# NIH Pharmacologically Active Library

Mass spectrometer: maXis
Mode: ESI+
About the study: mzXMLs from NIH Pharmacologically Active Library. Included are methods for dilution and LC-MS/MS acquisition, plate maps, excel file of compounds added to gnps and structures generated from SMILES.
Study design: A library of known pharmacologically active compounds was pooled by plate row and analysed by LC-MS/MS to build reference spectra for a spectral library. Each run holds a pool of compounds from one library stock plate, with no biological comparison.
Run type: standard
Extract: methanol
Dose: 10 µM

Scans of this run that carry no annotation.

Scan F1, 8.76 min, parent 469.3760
+++ (> 30 %): [119.083 129.932 129.982 135.084 149.136 198.971 233.228 238.913 251.801 259.242 296.200 303.184 311.296 429.328 466.440 467.345 467.393 467.438]

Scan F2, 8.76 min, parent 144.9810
++ (10–30 %): [103.125 129.861 131.986 132.066 132.967]
+++ (> 30 %): [103.956 104.956 105.953 105.974 121.967 122.969 123.960 131.961 133.960]

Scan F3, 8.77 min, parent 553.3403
++ (10–30 %): [142.061 164.126 176.155 283.282 307.235 325.285 429.315 445.857 471.504 550.658 551.363 551.635]
+++ (> 30 %): [313.179 441.218 442.217 497.279 498.273 550.623]

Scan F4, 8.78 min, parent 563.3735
+ (≤ 10 %): [95.085 109.113 141.010 179.179 183.061 186.162 227.185 235.238 242.067 359.365 481.807 520.852 525.387 561.380]
++ (10–30 %): [122.099 281.242 561.505]
+++ (> 30 %): [563.375]

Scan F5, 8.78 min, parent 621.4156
+ (≤ 10 %): [175.036 347.122 397.238 504.413 564.045]
++ (10–30 %): [343.071 442.204 471.482 507.377 512.262 548.343 567.315 599.392 618.410 619.388 619.440 619.514]
+++ (> 30 %): [621.413]

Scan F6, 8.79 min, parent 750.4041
+ (≤ 10 %): [333.072 387.206 487.186 503.210 523.207 653.310 685.426 709.175 710.291 711.245]
++ (10–30 %): [693.346 694.360 695.350 696.359 712.381]
+++ (> 30 %): [709.377 710.383 711.376]

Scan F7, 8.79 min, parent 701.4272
+ (≤ 10 %): [69.991 111.074 299.067 431.343 434.283 601.377 624.070 662.329 663.431 699.456]
++ (10–30 %): [158.961 226.949 497.299 645.362 646.376 647.372 699.493]
+++ (> 30 %): [701.428]

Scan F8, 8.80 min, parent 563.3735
+ (≤ 10 %): [97.097 119.091 170.121 257.198 281.292 340.912 509.118 521.369 549.448]
++ (10–30 %): [112.046 149.112 316.047 361.160 506.248 548.315 561.310 561.402]
+++ (> 30 %): [563.375]

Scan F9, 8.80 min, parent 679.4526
++ (10–30 %): [118.098 267.742 328.072 383.140 399.130 439.198 495.260 512.256 551.324 552.343 567.324 568.325 592.837 623.387 677.440 677.568]
+++ (> 30 %): [511.269 679.457]

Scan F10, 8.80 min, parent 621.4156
++ (10–30 %): [94.071 136.113 156.077 158.965 340.354 349.075 440.527 455.201 494.812 511.257 511.393 512.251 554.386 571.895 618.904 619.375 619.421]
+++ (> 30 %): [621.415]

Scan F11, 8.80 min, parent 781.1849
++ (10–30 %): [107.073 216.929 285.008 288.003 299.053 309.006 355.071 360.016 361.032 375.063 429.249 431.081 449.956 645.517 756.143 778.245]
+++ (> 30 %): [122.095 781.185]

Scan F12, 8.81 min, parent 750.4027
+ (≤ 10 %): [251.092 387.201 487.187 507.176 523.211 525.219 547.319 637.298 653.306 656.313 694.351 713.394]
++ (10–30 %): [693.348 695.353 712.382]
+++ (> 30 %): [709.379 710.386 711.378]

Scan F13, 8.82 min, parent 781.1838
++ (10–30 %): [149.047 223.061 225.041 227.960 267.002 281.052 288.011 299.067 300.066 301.057 355.070 357.066 431.085 578.350 608.398 779.499]
+++ (> 30 %): [122.093 781.186]

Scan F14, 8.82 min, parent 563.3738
+ (≤ 10 %): [114.974 122.103 138.132 195.121 371.250 521.330 523.398 536.735 540.713 547.277 558.891 560.386]
++ (10–30 %): [141.093 158.970 207.114 389.211 561.404]
+++ (> 30 %): [563.373]

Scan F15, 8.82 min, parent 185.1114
+++ (> 30 %): [91.053 98.960 115.051 128.960 130.061 144.082 154.067 156.070 156.076 161.108 168.063 168.172 169.079 170.079 171.075 171.105 173.114 185.113]

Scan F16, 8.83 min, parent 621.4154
+ (≤ 10 %): [91.052 202.077 582.911 618.400 619.378 619.457 619.871]
++ (10–30 %): [164.146 173.057 184.067 303.150 312.227 343.062 411.156 619.410 619.492 619.546]
+++ (> 30 %): [621.416]

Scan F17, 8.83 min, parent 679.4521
++ (10–30 %): [153.125 165.040 290.989 295.098 381.140 440.198 495.260 496.272 504.405 565.332 607.382 617.549]
+++ (> 30 %): [399.132 439.207 455.196 511.252 676.445 679.456]

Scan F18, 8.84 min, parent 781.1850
++ (10–30 %): [150.047 267.049 279.692 285.008 301.054 357.061 358.056 359.017 361.029 362.017 371.092 432.081 744.835 759.503 779.531]
+++ (> 30 %): [122.097 355.067 781.185]

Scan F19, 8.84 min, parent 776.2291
++ (10–30 %): [158.963 221.082 225.061 268.987 285.010 371.100 415.036]
+++ (> 30 %): [149.044 223.063 266.995 281.050 299.061 341.018 355.068 356.064 357.069 359.029 429.084]

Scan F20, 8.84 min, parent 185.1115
++ (10–30 %): [98.957 106.058 115.047 116.048 116.955 130.066 154.060 157.088 168.084 170.084 171.078]
+++ (> 30 %): [128.969 155.057 155.079 156.065 169.077 170.099 171.102]

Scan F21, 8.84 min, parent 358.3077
+ (≤ 10 %): [131.071 135.066 136.988 145.088 201.961 203.128 204.760 216.143 230.146 245.169 266.887 269.240 281.803 327.252 343.285]
++ (10–30 %): [328.262 342.276]
+++ (> 30 %): [358.309]

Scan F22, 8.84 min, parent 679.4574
++ (10–30 %): [122.099 165.140 236.149 335.160 351.228 383.143 393.218 399.133 439.210 440.126 486.924 511.278 552.336 567.316 607.387 677.449]
+++ (> 30 %): [551.315 679.452]

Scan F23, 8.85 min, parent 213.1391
++ (10–30 %): [130.084 144.858 185.108]
+++ (> 30 %): [114.082 115.051 116.048 117.065 155.061 156.079 158.088 169.075 170.077 170.106 171.100 172.107 183.089 184.100 198.116]

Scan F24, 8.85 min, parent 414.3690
+++ (> 30 %): [98.092 117.067 129.993 131.055 157.101 159.088 175.100 189.110 220.110 254.194 260.137 313.290 328.265 367.070 371.257 398.343 399.348 411.382]

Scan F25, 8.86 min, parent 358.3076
+ (≤ 10 %): [159.110 175.095 177.828 202.134 223.130 230.065 231.158 240.136 245.180 256.121 268.301 328.265 329.277 344.292]
++ (10–30 %): [230.148 342.278 343.282]
+++ (> 30 %): [358.309]

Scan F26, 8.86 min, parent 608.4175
+ (≤ 10 %): [67.964 111.119 123.099 136.106 144.930 221.082 265.027 269.001 281.049 299.063 341.324 415.045 487.314 540.495 605.408]
++ (10–30 %): [356.070 606.886]
+++ (> 30 %): [608.417]

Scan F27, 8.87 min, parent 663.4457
+++ (> 30 %): [173.956 220.175 226.942 306.133 383.140 384.146 432.269 439.200 495.261 497.265 551.318 591.422 607.389 607.435 621.506 661.085 661.435 661.493]

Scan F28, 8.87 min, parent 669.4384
++ (10–30 %): [119.052 227.209 245.124 251.049 284.264 307.249 311.296 312.297 496.252 555.333 558.363 591.398 599.495 607.332 650.620 667.451 667.765]
+++ (> 30 %): [669.441]

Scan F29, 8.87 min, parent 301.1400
+++ (> 30 %): [56.023 91.053 91.067 115.055 141.829 144.099 159.121 171.099 174.121 186.116 197.125 201.111 212.241 243.090 271.301 299.210 299.239 299.287]

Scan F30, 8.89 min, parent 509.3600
+++ (> 30 %): [123.113 158.965 159.023 199.114 201.192 233.812 248.087 287.170 316.305 360.218 371.318 408.785 465.309 467.330 468.344 471.329 506.341 507.341]

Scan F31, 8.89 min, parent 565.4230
+ (≤ 10 %): [129.981 173.080 342.859 368.229 385.301 411.312 431.953 490.778 525.459 527.400 557.709 563.742]
++ (10–30 %): [148.117 158.962 226.952 562.403 565.421]
+++ (> 30 %): [563.376]

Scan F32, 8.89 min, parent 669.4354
++ (10–30 %): [81.869 129.995 262.876 286.214 312.131 341.228 455.338 476.309 501.396 578.573 600.040 631.472 648.616 667.123 667.409 667.453 667.769]
+++ (> 30 %): [669.439]

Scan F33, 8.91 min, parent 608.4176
+ (≤ 10 %): [65.943 225.041 266.995 268.001 268.987 281.051 285.012 333.077 355.066 387.025 418.981 487.331 581.305 605.422 606.355 606.410 606.581]
+++ (> 30 %): [608.417]

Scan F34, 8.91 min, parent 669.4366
++ (10–30 %): [129.986 158.960 184.888 207.027 312.299 329.101 381.224 405.311 445.369 563.377 598.398 619.393 627.409 633.406 637.898 667.398 667.776]
+++ (> 30 %): [669.444]

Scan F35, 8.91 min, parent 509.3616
+++ (> 30 %): [122.096 133.086 135.121 163.150 185.134 205.187 223.123 256.270 260.795 336.786 420.290 465.330 469.348 476.764 506.337 507.281 507.345 509.363]

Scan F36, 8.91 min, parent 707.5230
+ (≤ 10 %): [362.185 410.440 419.241 420.257 670.428]
++ (10–30 %): [107.069 123.097 124.085 418.249 475.306 530.370 531.371 586.434 669.440 705.473 705.490]
+++ (> 30 %): [122.095 474.317]

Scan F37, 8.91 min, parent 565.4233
++ (10–30 %): [95.087 122.094 158.952 168.040 184.891 226.951 237.156 294.943 310.154 349.294 454.013 519.304 523.374 526.308 562.348 562.400]
+++ (> 30 %): [563.370 565.423]

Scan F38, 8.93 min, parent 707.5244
+ (≤ 10 %): [172.112 227.203 304.162 324.209 419.245 587.427 608.429 670.437 676.780 705.508]
++ (10–30 %): [123.096 418.247 474.311 475.315 530.370 586.434 669.440]
+++ (> 30 %): [122.095]

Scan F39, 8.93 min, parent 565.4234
+ (≤ 10 %): [349.160 389.269]
++ (10–30 %): [95.083 158.963 161.097 184.889 189.164 223.075 226.954 283.107 457.400 462.972 465.086 524.397 527.414 562.750]
+++ (> 30 %): [563.373 565.426]

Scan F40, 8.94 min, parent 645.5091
+ (≤ 10 %): [242.954 418.240 423.204 474.317 479.270 480.272 530.387 536.339 541.045 586.443 587.455 591.393 592.412 605.359 643.419]
++ (10–30 %): [535.335 609.417]
+++ (> 30 %): [608.418]

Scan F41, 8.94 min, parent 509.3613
+++ (> 30 %): [133.102 134.996 142.955 156.075 211.131 226.957 286.813 312.814 363.785 371.069 448.280 454.327 464.266 467.389 468.352 506.343 507.328 509.358]

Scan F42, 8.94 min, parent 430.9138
+++ (> 30 %): [93.055 129.984 145.104 158.961 167.179 182.084 189.088 224.105 226.160 255.092 279.126 319.058 334.212 342.269 375.171 424.040 429.310 429.410]

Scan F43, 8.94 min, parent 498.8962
+++ (> 30 %): [97.101 103.042 109.093 158.964 226.951 268.172 276.102 283.161 288.265 291.185 347.188 436.039 453.348 457.349 496.323 496.811 497.303 497.375]

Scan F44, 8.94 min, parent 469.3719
+++ (> 30 %): [91.053 119.085 121.107 129.986 145.100 151.148 184.883 190.863 199.135 216.103 243.124 279.203 281.162 288.153 333.925 335.742 466.303 467.293]

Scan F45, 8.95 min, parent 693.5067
++ (10–30 %): [216.917 231.153 237.153 254.864 338.315 362.187 372.324 391.239 419.250 419.279 474.308 475.315 476.317 623.378 634.319 650.351 691.975]
+++ (> 30 %): [108.080]

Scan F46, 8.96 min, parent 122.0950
+ (≤ 10 %): [65.015 105.993]
++ (10–30 %): [92.070 93.055 108.074 120.154]
+++ (> 30 %): [106.063 107.070 122.094]

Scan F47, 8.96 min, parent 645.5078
+ (≤ 10 %): [121.063 198.046 235.130 385.230 418.240 419.249 423.216 474.314 525.853 536.333 605.356 608.349 620.718 641.922 643.465]
++ (10–30 %): [535.330]
+++ (> 30 %): [608.418 609.426]

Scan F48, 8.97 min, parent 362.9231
+++ (> 30 %): [120.071 137.044 156.080 158.963 193.105 198.138 212.142 213.144 223.088 226.954 231.184 232.035 284.295 287.158 303.708 361.209 361.266 361.357]

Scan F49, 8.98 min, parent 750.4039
+ (≤ 10 %): [161.105 269.092 315.052 331.143 387.206 505.186 653.320 654.307 655.315 696.355 713.384]
++ (10–30 %): [694.352 695.348 712.380]
+++ (> 30 %): [693.348 709.380 710.382 711.379]

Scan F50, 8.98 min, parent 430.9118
+++ (> 30 %): [89.863 121.098 158.965 161.141 163.082 187.144 199.129 216.144 223.123 226.955 243.945 293.043 332.171 359.245 428.411 429.302 429.309 429.328]

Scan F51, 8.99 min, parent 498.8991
+++ (> 30 %): [117.090 130.986 142.076 154.032 158.964 184.891 226.945 241.195 271.242 291.107 306.210 324.224 373.127 432.356 446.349 455.321 467.304 496.489]

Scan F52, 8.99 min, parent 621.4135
++ (10–30 %): [123.111 132.073 184.886 221.074 237.098 312.292 315.046 317.057 318.058 333.073 335.060 399.113 577.421 578.316 579.451 598.053 619.413]
+++ (> 30 %): [621.411]

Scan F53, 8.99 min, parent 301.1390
+++ (> 30 %): [57.958 84.109 91.056 174.092 175.087 176.094 176.168 176.879 181.092 182.047 184.172 185.117 186.122 197.114 198.123 202.086 212.236 242.132]

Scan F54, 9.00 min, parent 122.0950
+ (≤ 10 %): [119.944]
++ (10–30 %): [92.049 103.953 106.042 108.060 108.074 110.018 118.059 120.077]
+++ (> 30 %): [106.066 107.072 122.096]

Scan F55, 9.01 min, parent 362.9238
+++ (> 30 %): [90.981 105.033 121.058 130.063 131.000 146.094 158.965 181.084 186.113 202.114 206.109 218.191 226.947 292.185 318.284 347.195 347.247 361.220]

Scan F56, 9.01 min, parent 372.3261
+ (≤ 10 %): [107.967 131.121 148.117 174.095 196.137 230.147 231.154 291.155 326.349 349.409 354.282]
++ (10–30 %): [152.809 266.188 272.193 356.202 357.301]
+++ (> 30 %): [356.290 372.324]

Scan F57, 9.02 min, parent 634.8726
++ (10–30 %): [133.100 139.114 188.902 191.909 202.102 204.097 241.179 294.947 295.131 318.188 328.232 340.335 367.172 469.405 501.400 632.434]
+++ (> 30 %): [158.961 226.950]

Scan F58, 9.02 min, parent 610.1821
++ (10–30 %): [167.052 239.092 267.998 283.045 287.007 356.070 418.990]
+++ (> 30 %): [147.062 149.045 221.084 225.039 266.997 281.049 285.010 299.063 355.070 400.983 608.416]

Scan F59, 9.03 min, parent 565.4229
+ (≤ 10 %): [216.923 512.793]
++ (10–30 %): [149.136 158.961 159.963 184.886 210.152 226.952 270.979 300.204 411.304 448.260 523.375 525.409 562.433 562.868]
+++ (> 30 %): [563.374 565.421]

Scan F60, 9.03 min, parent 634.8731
+++ (> 30 %): [72.952 108.083 158.965 159.973 184.891 226.951 247.207 255.208 309.976 398.190 400.247 442.513 487.200 551.341 593.479 595.471 631.370 632.325]

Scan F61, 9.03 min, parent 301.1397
+++ (> 30 %): [88.077 110.059 119.076 131.073 144.087 159.105 162.089 166.020 184.107 185.117 189.151 196.235 212.142 212.232 229.139 244.103 254.214 299.206]

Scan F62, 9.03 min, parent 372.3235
++ (10–30 %): [126.090 151.143 184.107 186.122 198.136 201.122 202.117 209.146 226.190 237.101 244.131 247.194 282.267 283.121 325.325 357.293]
+++ (> 30 %): [356.298 372.322]

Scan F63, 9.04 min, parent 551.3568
+++ (> 30 %): [122.101 215.176 298.355 335.159 355.073 367.405 375.383 421.164 433.350 465.236 495.281 502.448 509.365 510.371 549.351 549.401 549.831 551.363]

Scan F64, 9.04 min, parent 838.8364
++ (10–30 %): [83.091 158.090 161.115 291.097 360.437 370.318 422.955 437.220 494.923 686.904 737.956 795.363 836.867 837.230]
+++ (> 30 %): [158.961 226.952 362.921 836.555]

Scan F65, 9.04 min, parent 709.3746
+++ (> 30 %): [123.095 174.939 205.196 251.068 311.293 344.224 376.920 439.207 506.281 607.380 661.514 669.445 671.419 671.460 696.473 706.992 707.450 707.659]

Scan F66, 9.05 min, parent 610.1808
++ (10–30 %): [167.051 265.013 282.050 418.994]
+++ (> 30 %): [147.066 149.044 221.081 239.089 266.999 281.048 285.008 299.061 300.068 355.069 356.068 357.066 400.981 608.415]

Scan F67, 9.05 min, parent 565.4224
++ (10–30 %): [122.097 184.880 189.099 216.133 219.078 226.954 249.931 298.912 320.718 395.190 421.181 429.283 523.397 525.400 562.398]
+++ (> 30 %): [158.964 563.374 565.425]

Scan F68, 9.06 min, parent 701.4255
++ (10–30 %): [219.181 233.125 274.926 326.148 362.930 383.131 439.210 467.317 498.890 589.311 629.326 644.370 645.371 672.444 698.467]
+++ (> 30 %): [158.964 226.950 701.436]

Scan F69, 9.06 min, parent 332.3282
++ (10–30 %): [239.794]
+++ (> 30 %): [91.040 115.052 169.071 171.119 184.110 195.121 207.125 210.135 226.124 233.170 240.265 241.266 248.138 260.240 295.122 316.178 332.330]

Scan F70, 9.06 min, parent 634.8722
++ (10–30 %): [95.864 111.117 171.013 171.117 183.174 184.892 255.106 283.273 355.283 375.766 417.236 523.350 595.495 598.268 632.457]
+++ (> 30 %): [158.963 226.952 565.417]

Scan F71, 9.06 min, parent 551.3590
+++ (> 30 %): [185.135 199.202 249.133 287.136 289.283 322.134 339.129 383.191 387.261 469.384 495.336 509.369 511.396 512.407 548.345 549.357 549.438 549.523]

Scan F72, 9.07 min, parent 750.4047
+ (≤ 10 %): [147.118 158.961 251.080 387.201 433.122 441.288 637.283 639.358 653.320 694.351 696.355 713.390]
++ (10–30 %): [693.347 695.352 712.381]
+++ (> 30 %): [709.380 710.383 711.378]

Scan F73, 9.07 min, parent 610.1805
++ (10–30 %): [207.032 222.089 268.004 286.008 344.980 357.067 418.994 608.422]
+++ (> 30 %): [147.066 149.043 221.083 266.999 281.050 285.012 299.061 355.067 356.067 400.982]

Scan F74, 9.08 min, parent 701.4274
++ (10–30 %): [114.947 128.949 145.107 155.054 204.077 277.201 283.329 363.934 365.036 385.239 489.809 525.839 645.361 688.267 698.493 701.428]
+++ (> 30 %): [158.964 226.948]
